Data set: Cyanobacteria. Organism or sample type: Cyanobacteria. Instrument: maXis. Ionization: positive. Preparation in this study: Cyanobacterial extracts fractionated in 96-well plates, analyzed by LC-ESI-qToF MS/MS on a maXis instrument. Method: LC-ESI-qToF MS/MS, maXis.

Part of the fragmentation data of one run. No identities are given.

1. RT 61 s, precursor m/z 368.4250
107.9631 = 923 | 186.9307 = 1074 | 214.9194 = 1902 | 218.9094 = 904 | 229.0825 = 923 | 250.9344 = 1130 | 270.8360 = 1111 | 282.9045 = 1544 | 285.0943 = 1036 | 288.0892 = 1111 | 296.0504 = 904 | 305.0160 = 979 | 306.0491 = 1017 | 321.0981 = 1055 | 323.2298 = 2090 | 324.3227 = 1262 | 327.0375 = 979 | 330.2409 = 1036 | 334.0234 = 1187 | 334.7549 = 998 | 338.1311 = 923 | 338.9513 = 1017 | 342.2469 = 923 | 347.3892 = 998 | 348.1945 = 1111 | 348.3059 = 998 | 365.7094 = 1093 | 368.4252 = 10000

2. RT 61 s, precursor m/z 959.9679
139.0549 = 812 | 241.9906 = 765 | 304.9048 = 547 | 404.6941 = 1000 | 444.2299 = 750 | 451.1688 = 594 | 483.5098 = 672 | 509.7787 = 703 | 544.9475 = 797 | 587.0223 = 797 | 654.5664 = 703 | 699.6985 = 859 | 720.5969 = 609 | 755.3376 = 609 | 768.0791 = 906 | 783.2924 = 984 | 801.1875 = 547 | 826.9750 = 719 | 842.3537 = 750 | 845.6027 = 828 | 851.8754 = 1438 | 957.9954 = 859 | 959.9617 = 10000

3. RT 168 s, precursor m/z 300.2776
127.0374 = 654 | 140.1396 = 1431 | 144.1291 = 678 | 162.9781 = 678 | 163.0022 = 616 | 164.9720 = 456 | 174.0836 = 493 | 176.0901 = 567 | 179.9585 = 481 | 189.0397 = 481 | 196.9988 = 444 | 198.1792 = 518 | 200.0324 = 629 | 209.1573 = 654 | 232.0163 = 530 | 235.1676 = 382 | 236.0958 = 543 | 239.2434 = 555 | 252.2004 = 432 | 257.2418 = 530 | 263.7276 = 432 | 276.0350 = 789 | 283.1488 = 432 | 283.1957 = 456 | 300.2775 = 10000

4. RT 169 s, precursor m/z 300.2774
140.0021 = 459 | 140.1425 = 722 | 164.9821 = 488 | 165.1304 = 497 | 178.9507 = 439 | 196.0446 = 478 | 209.1532 = 820 | 212.9530 = 478 | 217.0847 = 381 | 220.9367 = 361 | 228.1015 = 546 | 229.0794 = 517 | 235.1629 = 478 | 236.1660 = 390 | 239.1417 = 400 | 240.9882 = 517 | 242.9914 = 468 | 243.1620 = 381 | 253.1330 = 381 | 253.2185 = 478 | 257.0741 = 390 | 257.2443 = 439 | 258.2645 = 478 | 258.8640 = 361 | 263.7300 = 507 | 267.1089 = 488 | 269.7497 = 400 | 300.2780 = 10000

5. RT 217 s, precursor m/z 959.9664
128.9555 = 714 | 257.0424 = 714 | 276.1342 = 625 | 337.2718 = 714 | 362.8646 = 696 | 444.9012 = 982 | 499.1104 = 679 | 563.3567 = 732 | 633.7037 = 643 | 717.9658 = 911 | 806.1067 = 661 | 883.1372 = 679 | 887.9871 = 661 | 895.1351 = 768 | 911.3958 = 732 | 913.9634 = 1196 | 920.1462 = 768 | 957.9902 = 536 | 959.9626 = 10000

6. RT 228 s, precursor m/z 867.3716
129.0163 = 371 | 148.9611 = 533 | 318.7698 = 333 | 351.2641 = 409 | 389.9150 = 542 | 402.1434 = 390 | 407.8661 = 371 | 437.1961 = 942 | 449.2638 = 371 | 450.2091 = 352 | 451.2357 = 390 | 452.5555 = 342 | 453.1665 = 10000 | 454.0341 = 428 | 454.1703 = 2825 | 454.8698 = 399 | 455.1705 = 1399 | 456.1642 = 790 | 557.7821 = 342 | 585.1185 = 362 | 612.9265 = 428 | 693.6624 = 352 | 731.0983 = 390 | 748.7115 = 457 | 785.2137 = 390 | 803.3449 = 342 | 812.7122 = 438 | 827.1168 = 352

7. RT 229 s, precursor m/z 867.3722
158.9598 = 545 | 212.0854 = 531 | 285.1477 = 559 | 289.1334 = 573 | 304.9009 = 629 | 369.4056 = 545 | 382.2243 = 573 | 430.9259 = 545 | 437.1895 = 1089 | 438.1839 = 489 | 438.9979 = 629 | 439.2523 = 559 | 453.1667 = 10000 | 454.1707 = 2639 | 455.1702 = 1830 | 456.1830 = 629 | 460.8439 = 670 | 508.8528 = 531 | 676.3353 = 573 | 707.9331 = 503 | 709.3899 = 545 | 723.7135 = 573 | 752.9758 = 531 | 796.7933 = 559 | 802.3640 = 545

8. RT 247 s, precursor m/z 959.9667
139.1369 = 988 | 220.9337 = 772 | 287.1170 = 880 | 293.0719 = 700 | 441.2901 = 646 | 466.8441 = 736 | 489.8969 = 682 | 526.8163 = 862 | 579.2563 = 862 | 603.9542 = 808 | 748.9026 = 682 | 758.8083 = 880 | 778.1374 = 934 | 789.4355 = 629 | 796.9623 = 934 | 825.9789 = 772 | 827.7928 = 629 | 856.0848 = 629 | 856.6555 = 682 | 877.7985 = 629 | 885.9180 = 862 | 889.7543 = 664 | 897.0167 = 682 | 957.9807 = 1131 | 959.9638 = 10000

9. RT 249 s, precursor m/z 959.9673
207.0960 = 772 | 317.1982 = 830 | 351.2495 = 676 | 377.9881 = 850 | 444.8526 = 598 | 538.9897 = 695 | 570.7011 = 908 | 599.7122 = 714 | 692.9244 = 753 | 713.9985 = 676 | 733.7487 = 676 | 740.3397 = 1139 | 767.2021 = 734 | 771.3139 = 869 | 772.8068 = 676 | 824.9730 = 792 | 825.8191 = 734 | 831.9091 = 753 | 856.6617 = 714 | 881.0327 = 676 | 915.9794 = 772 | 917.0698 = 908 | 921.9566 = 618 | 957.9680 = 1332 | 959.9673 = 10000

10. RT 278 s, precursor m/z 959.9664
132.9862 = 543 | 158.9660 = 543 | 226.9519 = 529 | 497.2045 = 529 | 571.7139 = 557 | 611.6812 = 629 | 616.8845 = 643 | 628.8533 = 486 | 642.8076 = 629 | 784.1050 = 600 | 824.3269 = 500 | 869.6343 = 557 | 957.9856 = 600 | 959.9665 = 10000

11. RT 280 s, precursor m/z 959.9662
158.9675 = 572 | 235.1335 = 527 | 285.0605 = 460 | 369.0579 = 415 | 371.1558 = 392 | 379.2270 = 572 | 389.8525 = 415 | 451.4812 = 448 | 467.1753 = 471 | 619.1106 = 561 | 629.5322 = 706 | 633.1322 = 471 | 678.7234 = 516 | 679.7815 = 403 | 731.8093 = 426 | 737.8347 = 460 | 772.1816 = 448 | 800.7926 = 460 | 812.9398 = 471 | 814.7394 = 516 | 845.8508 = 605 | 861.4849 = 426 | 896.6889 = 482 | 898.6743 = 415 | 930.0473 = 403 | 940.9786 = 605 | 957.9894 = 829 | 959.9655 = 10000

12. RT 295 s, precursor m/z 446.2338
115.0777 = 809 | 141.1606 = 726 | 174.0889 = 1121 | 177.0605 = 768 | 214.9089 = 809 | 234.1125 = 934 | 255.1475 = 1141 | 268.1688 = 955 | 287.1441 = 747 | 310.9421 = 1058 | 343.1774 = 872 | 349.8003 = 768 | 352.2274 = 747 | 358.1454 = 809 | 361.1531 = 851 | 362.8796 = 934 | 366.2422 = 726 | 370.8762 = 934 | 371.8041 = 830 | 390.3440 = 892 | 405.1785 = 768 | 407.0191 = 726 | 408.1320 = 892 | 409.1497 = 747 | 411.2656 = 1058 | 424.1824 = 934 | 446.2307 = 10000

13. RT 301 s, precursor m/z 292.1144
89.0766 = 3669 | 107.0485 = 7981 | 135.1152 = 4403 | 140.1059 = 4127 | 142.1244 = 4496 | 144.1029 = 4588 | 158.0584 = 4036 | 159.0630 = 4681 | 160.1321 = 10000 | 160.8625 = 3760 | 171.1190 = 5137 | 185.0692 = 7429 | 190.1331 = 4127 | 209.0250 = 3945 | 212.0365 = 3211 | 226.9598 = 3945 | 231.1685 = 3211 | 233.1089 = 4403 | 236.1142 = 4772 | 236.1357 = 3487 | 252.9496 = 5228 | 253.9158 = 4312 | 256.0926 = 3211 | 263.1173 = 3578 | 265.8844 = 3854 | 274.2197 = 4312 | 290.2177 = 3578

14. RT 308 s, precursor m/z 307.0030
95.0463 = 612 | 155.0430 = 734 | 198.0085 = 612 | 207.1007 = 525 | 214.0115 = 699 | 227.0601 = 647 | 235.1307 = 822 | 243.0257 = 787 | 244.0163 = 612 | 244.0385 = 682 | 259.9283 = 909 | 260.1272 = 769 | 265.1451 = 682 | 271.0264 = 1311 | 272.0332 = 3916 | 273.0450 = 734 | 274.0325 = 1399 | 275.0354 = 699 | 275.6947 = 927 | 305.1343 = 1399 | 305.1711 = 839 | 307.0046 = 10000

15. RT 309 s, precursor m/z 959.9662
156.9842 = 836 | 239.1172 = 591 | 247.1628 = 547 | 422.0622 = 634 | 467.8426 = 547 | 489.7960 = 677 | 522.8915 = 605 | 596.2624 = 648 | 604.8158 = 576 | 669.9033 = 533 | 718.9578 = 591 | 773.7092 = 620 | 788.5587 = 547 | 810.3156 = 562 | 811.8741 = 562 | 825.3335 = 620 | 832.0587 = 605 | 843.9253 = 620 | 857.2854 = 562 | 866.7854 = 663 | 880.1710 = 605 | 882.5873 = 634 | 892.3925 = 850 | 894.8672 = 692 | 897.7447 = 807 | 913.8732 = 605 | 940.9794 = 677 | 959.9697 = 10000

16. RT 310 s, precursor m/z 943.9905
216.1740 = 696 | 218.1093 = 759 | 288.9240 = 601 | 303.1075 = 886 | 330.8885 = 601 | 481.1629 = 649 | 510.8440 = 601 | 748.8053 = 759 | 779.9710 = 617 | 780.7437 = 633 | 799.6786 = 728 | 836.7089 = 554 | 842.0014 = 554 | 870.7922 = 617 | 916.6364 = 570 | 943.9927 = 10000

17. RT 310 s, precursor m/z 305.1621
154.0164 = 1139 | 174.9196 = 1028 | 193.9828 = 1111 | 217.1113 = 1306 | 225.0196 = 1055 | 225.0617 = 1000 | 228.1859 = 1417 | 235.0482 = 1000 | 243.0287 = 1417 | 244.0352 = 1222 | 253.0192 = 1361 | 257.2242 = 1361 | 271.0261 = 3110 | 272.0332 = 10000 | 273.0371 = 1500 | 274.0385 = 2612 | 278.0057 = 1306 | 292.2722 = 1000 | 303.1300 = 1694 | 303.1888 = 695 | 303.2704 = 1389

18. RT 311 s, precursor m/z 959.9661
280.8865 = 820 | 284.0000 = 913 | 310.9142 = 542 | 322.2116 = 588 | 352.1790 = 696 | 416.9756 = 635 | 424.4818 = 1083 | 617.0530 = 650 | 641.0687 = 588 | 651.0277 = 743 | 667.9218 = 588 | 834.5173 = 851 | 890.2953 = 696 | 957.9979 = 573 | 959.9607 = 10000

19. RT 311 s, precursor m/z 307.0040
101.9537 = 400 | 111.0408 = 329 | 131.0884 = 391 | 147.9987 = 329 | 172.0992 = 409 | 181.0761 = 462 | 191.0563 = 444 | 198.0056 = 373 | 207.0964 = 338 | 225.7904 = 355 | 235.0513 = 453 | 236.0561 = 444 | 243.0317 = 1003 | 245.0276 = 391 | 249.9959 = 391 | 261.0812 = 338 | 264.1092 = 409 | 269.1129 = 364 | 269.2272 = 382 | 271.0260 = 880 | 272.0334 = 4556 | 273.0381 = 1367 | 274.0329 = 1492 | 274.0714 = 551 | 275.0309 = 346 | 279.9867 = 329 | 305.1541 = 701 | 307.0034 = 10000

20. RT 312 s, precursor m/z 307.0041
146.8752 = 334 | 149.0950 = 262 | 161.0999 = 250 | 181.8106 = 345 | 186.9961 = 278 | 207.0561 = 306 | 210.9542 = 373 | 215.0345 = 256 | 217.0439 = 273 | 227.0271 = 262 | 235.0453 = 250 | 236.0623 = 306 | 237.0785 = 250 | 243.0319 = 462 | 244.0476 = 562 | 252.0063 = 284 | 271.0259 = 1385 | 272.0343 = 2988 | 272.0853 = 328 | 273.0367 = 912 | 274.0309 = 1135 | 288.2493 = 262 | 288.8463 = 284 | 297.8645 = 284 | 304.9827 = 278 | 305.1530 = 456 | 305.2037 = 273 | 307.0031 = 10000

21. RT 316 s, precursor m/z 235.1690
88.0055 = 627 | 98.1244 = 798 | 122.0608 = 541 | 135.0518 = 698 | 149.0998 = 656 | 163.1089 = 570 | 169.1075 = 513 | 170.9446 = 598 | 179.1051 = 2264 | 181.0199 = 598 | 182.0790 = 955 | 191.0781 = 769 | 192.0503 = 612 | 197.0240 = 641 | 201.0469 = 641 | 204.0802 = 712 | 235.1686 = 10000

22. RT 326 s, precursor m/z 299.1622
147.1164 = 506 | 166.9177 = 641 | 175.0907 = 555 | 175.9686 = 567 | 179.0653 = 506 | 197.1273 = 1073 | 201.1598 = 555 | 203.1403 = 530 | 215.9224 = 555 | 221.1528 = 456 | 224.1041 = 506 | 226.0775 = 567 | 232.9266 = 518 | 239.2289 = 543 | 240.2263 = 543 | 242.2848 = 543 | 243.1032 = 616 | 256.0511 = 543 | 258.0931 = 567 | 258.2794 = 690 | 259.0338 = 555 | 275.2619 = 530 | 276.0979 = 518 | 283.2862 = 506 | 293.8665 = 616 | 297.0933 = 1504 | 297.1873 = 789 | 299.1614 = 10000

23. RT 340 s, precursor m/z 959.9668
191.0147 = 620 | 226.9471 = 661 | 293.1776 = 551 | 305.1722 = 592 | 320.8627 = 496 | 344.1844 = 482 | 409.8785 = 537 | 415.2583 = 606 | 533.1429 = 496 | 640.2927 = 537 | 644.7921 = 537 | 670.0884 = 482 | 704.7816 = 579 | 766.5959 = 496 | 771.1923 = 565 | 873.5649 = 592 | 892.6061 = 523 | 957.9812 = 1364 | 959.9598 = 10000

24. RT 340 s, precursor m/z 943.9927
158.9650 = 854 | 207.9158 = 812 | 319.1860 = 748 | 327.1921 = 854 | 344.8419 = 854 | 488.9814 = 1025 | 619.2841 = 833 | 662.8807 = 854 | 708.7811 = 940 | 737.9592 = 854 | 746.2587 = 833 | 805.9141 = 769 | 815.8537 = 940 | 824.7328 = 769 | 879.4091 = 940 | 943.9888 = 10000

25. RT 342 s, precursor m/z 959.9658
107.9693 = 938 | 129.9857 = 603 | 244.1467 = 804 | 301.1773 = 687 | 305.9097 = 1039 | 371.1674 = 653 | 386.4692 = 720 | 394.8902 = 620 | 418.8670 = 921 | 445.2411 = 905 | 563.2336 = 670 | 634.9714 = 653 | 640.7812 = 586 | 668.1221 = 653 | 696.3755 = 603 | 700.7303 = 854 | 785.3541 = 787 | 790.0063 = 770 | 802.6354 = 821 | 803.7520 = 720 | 868.8192 = 620 | 884.8763 = 687 | 888.9773 = 704 | 913.1450 = 921 | 956.6277 = 754 | 957.9898 = 1423 | 959.9605 = 10000

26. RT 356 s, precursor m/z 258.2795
125.0935 = 657 | 133.0990 = 761 | 135.0573 = 687 | 141.0495 = 701 | 161.1275 = 567 | 164.1500 = 671 | 165.1611 = 746 | 167.8934 = 761 | 169.1049 = 746 | 175.1512 = 567 | 177.0869 = 731 | 184.9742 = 582 | 188.9904 = 552 | 200.9961 = 881 | 216.0393 = 612 | 218.1474 = 701 | 221.0462 = 701 | 222.1392 = 701 | 227.0749 = 925 | 233.0508 = 687 | 237.0844 = 537 | 238.1396 = 687 | 239.0063 = 537 | 244.1436 = 552 | 252.1241 = 627 | 252.7375 = 657 | 256.2976 = 1821 | 258.2777 = 10000

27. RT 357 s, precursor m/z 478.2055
135.0504 = 649 | 160.1263 = 775 | 174.8853 = 703 | 187.1321 = 739 | 189.1465 = 901 | 209.1170 = 847 | 239.0280 = 721 | 245.1085 = 919 | 279.7836 = 757 | 285.1850 = 811 | 297.1024 = 1009 | 312.2278 = 775 | 314.8600 = 630 | 344.2525 = 1766 | 344.3175 = 1027 | 345.1710 = 811 | 345.2597 = 775 | 363.0692 = 739 | 363.9269 = 612 | 366.2392 = 540 | 366.4479 = 630 | 367.2445 = 1243 | 418.3827 = 919 | 457.2290 = 811 | 475.2720 = 522 | 478.2031 = 10000

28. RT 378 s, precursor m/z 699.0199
133.1009 = 605 | 187.0965 = 646 | 211.0640 = 591 | 275.0636 = 591 | 323.1550 = 660 | 331.9677 = 619 | 341.0261 = 1885 | 342.0452 = 660 | 343.0592 = 605 | 355.1912 = 688 | 357.3283 = 784 | 359.0417 = 1472 | 380.9721 = 715 | 398.9844 = 10000 | 399.9861 = 2725 | 400.9811 = 8198 | 401.9812 = 1595 | 408.9810 = 6436 | 409.9807 = 1912 | 410.4796 = 715 | 410.9789 = 2008 | 411.9783 = 1472 | 417.0034 = 701 | 424.8831 = 633 | 430.9095 = 605 | 529.1206 = 619 | 537.0092 = 619 | 699.0165 = 8403

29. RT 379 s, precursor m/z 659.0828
200.0210 = 1248 | 261.3285 = 1307 | 301.0320 = 1107 | 310.0442 = 2133 | 319.0518 = 6357 | 320.0513 = 2274 | 337.2345 = 2837 | 338.0229 = 3481 | 341.0350 = 10000 | 342.0350 = 2957 | 343.0325 = 1147 | 347.0314 = 2173 | 356.0401 = 3481 | 358.0321 = 1187 | 359.0468 = 3462 | 360.0536 = 1086 | 375.0105 = 2253 | 376.0204 = 1409 | 394.0219 = 1167 | 497.0473 = 1368 | 497.5550 = 1127 | 498.0473 = 1691 | 498.5516 = 1691 | 500.6046 = 1086 | 506.0514 = 5635 | 506.5584 = 4124 | 507.0575 = 1610 | 507.5569 = 2434

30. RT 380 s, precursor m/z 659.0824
157.9887 = 514 | 177.1238 = 704 | 188.0134 = 509 | 197.0126 = 684 | 310.0221 = 745 | 319.0523 = 3398 | 320.0528 = 1049 | 337.2348 = 4390 | 338.0264 = 1255 | 338.2392 = 2216 | 341.0351 = 10000 | 342.0376 = 2642 | 343.0320 = 509 | 347.0271 = 1059 | 356.0372 = 3301 | 356.9989 = 586 | 357.0361 = 720 | 359.0456 = 4253 | 360.0500 = 807 | 497.0486 = 812 | 497.5477 = 1018 | 498.0441 = 745 | 506.0565 = 8677 | 506.5571 = 5381 | 507.0563 = 3022 | 507.5577 = 1630 | 508.0536 = 658 | 515.5690 = 524

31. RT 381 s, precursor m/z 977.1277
211.0639 = 192 | 216.0803 = 209 | 294.9692 = 181 | 320.0562 = 254 | 334.8494 = 199 | 335.1922 = 209 | 341.0349 = 10000 | 341.1734 = 164 | 342.0382 = 2084 | 343.0379 = 742 | 353.2043 = 258 | 359.0447 = 4451 | 360.0535 = 1101 | 361.0503 = 216 | 361.9931 = 164 | 382.0825 = 188 | 470.9984 = 181 | 476.4991 = 160 | 518.3689 = 178 | 649.6167 = 181 | 659.0776 = 958 | 659.2993 = 164 | 660.0866 = 331 | 661.0850 = 362 | 661.1707 = 171 | 756.0703 = 160 | 815.4499 = 174 | 855.0724 = 167

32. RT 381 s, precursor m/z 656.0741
166.0946 = 508 | 177.1248 = 1013 | 319.0523 = 2903 | 319.2260 = 645 | 320.0555 = 453 | 337.2347 = 8999 | 338.0268 = 1718 | 338.2380 = 2247 | 339.0292 = 538 | 339.2416 = 553 | 341.0344 = 10000 | 342.0392 = 2211 | 347.0298 = 1526 | 348.0312 = 468 | 356.0363 = 7588 | 357.0382 = 1367 | 358.0374 = 453 | 359.0448 = 5190 | 360.0464 = 464 | 375.0092 = 1205 | 497.0494 = 1552 | 497.5496 = 818 | 506.0544 = 7559 | 506.5563 = 5967 | 507.0568 = 2759 | 507.5521 = 1669 | 508.0527 = 494 | 517.5649 = 461

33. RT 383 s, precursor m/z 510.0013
173.0192 = 393 | 193.9827 = 316 | 211.0725 = 365 | 218.0827 = 302 | 304.9289 = 274 | 319.0437 = 274 | 336.0812 = 260 | 341.0315 = 267 | 373.2020 = 309 | 381.1866 = 330 | 389.6954 = 288 | 396.2437 = 302 | 422.2214 = 393 | 427.2000 = 288 | 441.1899 = 337 | 449.2727 = 274 | 452.9752 = 274 | 467.2829 = 323 | 468.1738 = 281 | 470.1997 = 309 | 477.1117 = 288 | 479.3179 = 288 | 492.2783 = 274 | 507.1768 = 555 | 507.3274 = 10000 | 507.4169 = 316 | 507.8950 = 365 | 508.3323 = 3062

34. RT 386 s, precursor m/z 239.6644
89.0727 = 2899 | 93.0545 = 2366 | 134.0668 = 2721 | 158.9849 = 2486 | 161.1349 = 2545 | 168.0918 = 4141 | 171.0719 = 2545 | 182.0849 = 2899 | 186.1043 = 2899 | 189.0969 = 3019 | 195.0733 = 2782 | 196.1113 = 2603 | 197.0237 = 2603 | 198.0249 = 2366 | 204.1166 = 3077 | 208.1624 = 2662 | 211.0662 = 2782 | 215.0312 = 3315 | 215.0516 = 2070 | 218.1344 = 6685 | 222.0619 = 3491 | 223.1337 = 2782 | 223.2139 = 2721 | 225.1429 = 10000 | 227.0956 = 2425 | 229.0758 = 6568 | 236.1352 = 2486 | 237.2251 = 2308

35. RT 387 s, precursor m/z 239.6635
143.0749 = 1940 | 146.1042 = 1509 | 154.1150 = 2156 | 156.1971 = 1509 | 169.0245 = 1509 | 170.0151 = 1897 | 171.0707 = 2715 | 180.0704 = 1768 | 180.0891 = 1940 | 181.1160 = 1509 | 183.0601 = 2198 | 195.1344 = 1681 | 203.1201 = 2112 | 204.1200 = 4009 | 211.0590 = 2198 | 218.1346 = 9312 | 225.1439 = 10000 | 226.1484 = 1810 | 230.9382 = 2328 | 231.1046 = 1724 | 234.8283 = 2069 | 237.0811 = 2371 | 237.1362 = 2500 | 238.1393 = 1940

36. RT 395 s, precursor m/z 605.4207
165.0921 = 783 | 173.1344 = 874 | 261.2322 = 911 | 288.1667 = 729 | 307.2197 = 765 | 332.1819 = 765 | 332.2326 = 638 | 353.0566 = 638 | 353.1953 = 710 | 358.2168 = 801 | 468.1523 = 710 | 566.2648 = 692 | 581.2745 = 638 | 600.0094 = 674 | 603.3938 = 856 | 603.4927 = 528 | 603.5258 = 783 | 605.4191 = 10000

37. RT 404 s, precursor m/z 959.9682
146.0321 = 856 | 216.9292 = 717 | 226.9548 = 697 | 243.1342 = 1056 | 258.9150 = 916 | 265.9684 = 1096 | 286.9214 = 936 | 302.1690 = 856 | 324.1931 = 1075 | 336.9279 = 1116 | 345.2076 = 996 | 385.1751 = 817 | 491.1572 = 777 | 536.1840 = 697 | 567.1503 = 757 | 571.0620 = 876 | 611.2528 = 837 | 629.1375 = 876 | 699.7502 = 697 | 722.3224 = 697 | 724.1472 = 717 | 755.0851 = 897 | 842.9129 = 697 | 859.7974 = 897 | 903.3390 = 737 | 923.5043 = 737 | 957.9749 = 2032 | 959.9619 = 10000

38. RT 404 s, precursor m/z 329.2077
104.0803 = 3254 | 119.9788 = 4048 | 147.1210 = 2778 | 156.0504 = 5713 | 179.0731 = 3096 | 182.0604 = 3967 | 185.0471 = 2778 | 217.0553 = 2856 | 226.0452 = 6348 | 228.8654 = 3174 | 229.0702 = 3967 | 238.0519 = 10000 | 239.0551 = 5635 | 239.1754 = 3174 | 240.9359 = 4048 | 244.0750 = 6748 | 254.0455 = 2937 | 255.0536 = 2620 | 270.3120 = 3491 | 284.8890 = 3096 | 285.2385 = 4048 | 286.3185 = 2698 | 288.0584 = 2937 | 313.9105 = 3096 | 314.0818 = 5952 | 320.0039 = 2856 | 327.1689 = 2856 | 329.2066 = 4443

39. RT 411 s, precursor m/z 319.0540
105.0672 = 242 | 115.0604 = 181 | 145.0285 = 285 | 145.0525 = 176 | 145.1028 = 214 | 147.0799 = 176 | 149.1286 = 181 | 157.0499 = 185 | 161.9988 = 252 | 183.1246 = 219 | 188.1266 = 214 | 191.9452 = 266 | 199.1521 = 214 | 200.0095 = 181 | 201.0159 = 219 | 208.9369 = 176 | 221.0991 = 176 | 226.0197 = 598 | 227.0222 = 409 | 272.1175 = 271 | 287.0796 = 185 | 291.0529 = 366 | 294.1184 = 181 | 300.2554 = 190 | 312.0444 = 200 | 316.9000 = 219 | 317.2078 = 646 | 319.0524 = 10000

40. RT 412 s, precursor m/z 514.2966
196.8618 = 400 | 217.1049 = 430 | 229.0669 = 410 | 235.1244 = 490 | 242.9289 = 490 | 255.1648 = 500 | 256.1142 = 440 | 268.1650 = 500 | 269.1843 = 521 | 270.1939 = 421 | 306.2119 = 380 | 317.9458 = 421 | 326.9503 = 471 | 337.2271 = 400 | 341.1227 = 440 | 352.2267 = 410 | 419.0862 = 421 | 421.9263 = 511 | 431.1154 = 380 | 432.1122 = 421 | 432.2182 = 10000 | 433.2181 = 3623 | 434.2142 = 511 | 437.0067 = 461 | 452.1319 = 511 | 470.1729 = 390 | 489.2533 = 461 | 514.2950 = 3503

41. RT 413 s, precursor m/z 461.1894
131.0675 = 370 | 152.9533 = 452 | 209.1364 = 435 | 224.9084 = 386 | 225.2457 = 460 | 226.9513 = 370 | 272.2287 = 476 | 314.7247 = 460 | 318.1655 = 353 | 321.2040 = 370 | 322.8252 = 386 | 325.1554 = 370 | 331.1734 = 353 | 347.1358 = 361 | 350.2125 = 361 | 356.1164 = 10000 | 356.8123 = 394 | 357.1194 = 4023 | 358.1148 = 895 | 359.1154 = 558 | 378.1533 = 361 | 392.8748 = 378 | 396.1594 = 427 | 397.1819 = 361 | 405.7662 = 509 | 428.2208 = 419 | 430.2148 = 370 | 461.1880 = 1207

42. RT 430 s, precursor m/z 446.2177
103.9785 = 513 | 107.9668 = 553 | 136.9342 = 632 | 178.1312 = 658 | 237.0774 = 461 | 263.1355 = 526 | 273.1091 = 513 | 278.0941 = 579 | 282.9167 = 474 | 291.0441 = 461 | 292.2336 = 592 | 340.1423 = 7749 | 341.1468 = 3315 | 343.1798 = 474 | 349.2856 = 487 | 350.1713 = 474 | 352.1290 = 474 | 372.1904 = 684 | 383.2939 = 618 | 399.1710 = 513 | 405.7620 = 592 | 415.3338 = 487 | 443.3326 = 500 | 444.3320 = 803 | 446.2144 = 10000

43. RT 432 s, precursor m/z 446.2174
153.9540 = 347 | 210.9677 = 370 | 220.9270 = 315 | 226.2442 = 355 | 250.9712 = 331 | 267.1600 = 402 | 268.1692 = 764 | 276.8677 = 355 | 302.9850 = 449 | 304.1430 = 410 | 308.6713 = 292 | 329.1375 = 292 | 340.1430 = 4736 | 341.1508 = 1009 | 341.9607 = 363 | 342.1430 = 299 | 357.1091 = 347 | 366.2527 = 307 | 373.1815 = 347 | 379.0281 = 315 | 383.1575 = 394 | 393.0442 = 402 | 397.3125 = 315 | 402.8730 = 347 | 403.1470 = 355 | 405.2010 = 315 | 443.1844 = 378 | 446.2142 = 10000

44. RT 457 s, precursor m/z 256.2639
127.1197 = 767 | 143.1458 = 651 | 145.8536 = 608 | 156.1244 = 738 | 166.0823 = 536 | 195.1309 = 579 | 213.0217 = 680 | 224.8752 = 536 | 232.1035 = 449 | 253.0907 = 637 | 254.1936 = 622 | 256.2625 = 10000

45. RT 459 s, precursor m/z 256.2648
110.1049 = 617 | 124.0180 = 632 | 140.9118 = 543 | 143.1791 = 720 | 143.9922 = 632 | 144.1427 = 778 | 165.9567 = 529 | 184.9760 = 587 | 195.9128 = 587 | 215.0538 = 661 | 231.0523 = 690 | 256.2625 = 10000

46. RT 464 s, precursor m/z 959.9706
216.9402 = 710 | 226.9530 = 1185 | 242.9252 = 728 | 333.1823 = 694 | 343.2202 = 677 | 347.2578 = 897 | 381.0840 = 745 | 457.2099 = 626 | 556.7798 = 592 | 563.6799 = 728 | 597.3485 = 710 | 647.4349 = 745 | 692.8848 = 643 | 715.3840 = 745 | 790.3162 = 677 | 817.5461 = 474 | 881.8561 = 626 | 893.2446 = 677 | 941.3291 = 592 | 943.4611 = 660 | 956.6108 = 558 | 957.9883 = 947 | 959.9678 = 10000

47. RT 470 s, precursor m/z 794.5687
129.0747 = 579 | 143.1411 = 626 | 156.9860 = 498 | 165.1681 = 522 | 175.9573 = 591 | 195.0045 = 2666 | 196.0188 = 464 | 197.0035 = 522 | 226.9900 = 568 | 261.2633 = 475 | 333.0334 = 556 | 334.8771 = 556 | 339.2795 = 533 | 435.1524 = 602 | 441.2299 = 510 | 442.5141 = 556 | 515.2770 = 475 | 604.5243 = 510 | 618.5535 = 1008 | 640.5235 = 1344 | 653.5609 = 533 | 656.3109 = 498 | 657.5554 = 556 | 684.7792 = 475 | 728.4888 = 487 | 751.9253 = 522 | 791.4579 = 452 | 794.5612 = 10000

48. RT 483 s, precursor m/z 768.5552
109.1029 = 869 | 120.9613 = 727 | 121.0970 = 762 | 123.1134 = 1472 | 125.1309 = 869 | 145.9979 = 1046 | 149.1356 = 905 | 152.1544 = 1099 | 163.1438 = 798 | 165.1656 = 727 | 226.9503 = 1809 | 226.9901 = 851 | 238.2308 = 798 | 247.2382 = 1064 | 263.1258 = 762 | 265.2487 = 2003 | 308.3077 = 993 | 353.3073 = 869 | 359.9010 = 798 | 424.8764 = 780 | 463.3835 = 762 | 467.2683 = 940 | 467.5535 = 745 | 539.8472 = 1011 | 560.8820 = 993 | 574.2698 = 851 | 617.5490 = 10000 | 618.5521 = 4309

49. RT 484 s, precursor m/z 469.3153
163.1185 = 516 | 164.1137 = 561 | 191.1791 = 326 | 228.9822 = 480 | 233.0350 = 407 | 237.0192 = 471 | 290.9220 = 362 | 340.2260 = 326 | 355.2502 = 443 | 380.2224 = 353 | 389.1914 = 353 | 393.1863 = 461 | 412.7708 = 362 | 422.3058 = 317 | 425.2184 = 416 | 426.2289 = 407 | 445.2983 = 416 | 466.5304 = 1548 | 467.2884 = 344 | 467.5346 = 1014 | 469.3123 = 10000

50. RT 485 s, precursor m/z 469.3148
158.9319 = 412 | 158.9621 = 392 | 162.0605 = 485 | 167.0200 = 453 | 273.1949 = 381 | 289.1295 = 402 | 300.2861 = 464 | 332.9430 = 392 | 349.1594 = 402 | 389.1917 = 371 | 408.2192 = 536 | 411.1675 = 433 | 412.7791 = 402 | 429.1960 = 392 | 431.2462 = 485 | 438.2719 = 567 | 454.7757 = 670 | 466.5327 = 1227 | 467.2817 = 423 | 467.3163 = 681 | 467.5350 = 1433 | 467.8109 = 361 | 469.3132 = 10000

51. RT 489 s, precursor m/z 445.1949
220.9419 = 511 | 238.8918 = 523 | 242.7581 = 511 | 330.9163 = 511 | 337.8336 = 498 | 345.2697 = 436 | 359.2560 = 461 | 365.9097 = 660 | 383.1461 = 511 | 415.2854 = 648 | 415.7803 = 735 | 428.2481 = 673 | 442.2634 = 473 | 443.2187 = 361 | 443.3564 = 473 | 445.1925 = 10000
